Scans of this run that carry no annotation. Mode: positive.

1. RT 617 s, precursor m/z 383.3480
M/Z | norm. int.
--- | ---
174.1173 | 36
186.1197 | 49
187.1253 | 533
188.1287 | 59
211.1269 | 33
213.1436 | 38
368.3240 | 101
369.3281 | 36
381.3315 | 173
383.3467 | 999

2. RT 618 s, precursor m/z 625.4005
M/Z | norm. int.
--- | ---
393.9799 | 36
455.9933 | 22
477.9945 | 46
540.0126 | 129
541.0155 | 26
558.0245 | 44
622.0367 | 999
623.0403 | 253
623.4753 | 32
625.4001 | 364

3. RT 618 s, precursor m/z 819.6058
M/Z | norm. int.
--- | ---
283.2692 | 15
536.2772 | 10
651.5032 | 15
677.5227 | 26
699.5090 | 23
700.5052 | 17
758.5483 | 10
815.6023 | 10
816.6018 | 15
819.6058 | 999

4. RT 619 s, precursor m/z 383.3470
M/Z | norm. int.
--- | ---
174.1155 | 52
186.1156 | 38
187.1257 | 719
188.1292 | 131
199.1285 | 23
200.1337 | 40
213.1418 | 34
368.3221 | 95
381.3343 | 65
383.3474 | 999

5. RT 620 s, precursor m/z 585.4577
M/Z | norm. int.
--- | ---
348.2492 | 26
530.3803 | 26
558.0172 | 50
582.2712 | 29
582.3776 | 749
582.5626 | 63
583.3795 | 263
583.4972 | 29
583.5905 | 37
585.4581 | 999

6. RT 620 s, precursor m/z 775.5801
M/Z | norm. int.
--- | ---
284.2697 | 5
704.5383 | 5
772.6176 | 5
775.5796 | 999

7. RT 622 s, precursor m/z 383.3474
M/Z | norm. int.
--- | ---
174.1175 | 33
186.1178 | 46
187.1254 | 638
188.1281 | 89
199.1255 | 31
200.1325 | 41
213.1416 | 36
368.3245 | 74
369.3276 | 22
383.3474 | 999

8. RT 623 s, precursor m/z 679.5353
M/Z | norm. int.
--- | ---
163.1526 | 13
283.2687 | 18
321.2456 | 460
322.2492 | 111
323.2525 | 27
357.2808 | 19
676.5671 | 11
677.4621 | 12
677.5231 | 19
679.5364 | 999

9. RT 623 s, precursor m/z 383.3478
M/Z | norm. int.
--- | ---
174.1177 | 29
186.1170 | 54
187.1255 | 669
188.1285 | 95
199.1254 | 32
200.1323 | 38
213.1418 | 36
368.3239 | 86
369.3255 | 24
383.3476 | 999

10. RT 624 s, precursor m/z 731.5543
M/Z | norm. int.
--- | ---
419.2613 | 6
699.5046 | 15
729.5813 | 5
731.5540 | 999

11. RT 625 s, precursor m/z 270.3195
M/Z | norm. int.
--- | ---
85.1022 | 52
102.1284 | 40
176.1454 | 46
184.2068 | 27
186.2233 | 408
187.2276 | 62
270.3200 | 999

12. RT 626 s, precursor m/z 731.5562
M/Z | norm. int.
--- | ---
309.2805 | 58
661.4772 | 123
662.4867 | 93
673.4875 | 422
674.4916 | 91
699.5042 | 162
700.5104 | 84
728.5510 | 42
729.5563 | 63
731.5516 | 999

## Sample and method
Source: Homo sapiens
Mass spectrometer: maXis
Preparation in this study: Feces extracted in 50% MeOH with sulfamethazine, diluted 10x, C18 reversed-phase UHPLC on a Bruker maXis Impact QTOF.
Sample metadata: method: C18 RP-UHPLC, Bruker maXis Impact; material: feces; extract: 50% methanol; treatment: no buffer; clinical group: HIV infection with opioid and methamphetamine addiction
Title: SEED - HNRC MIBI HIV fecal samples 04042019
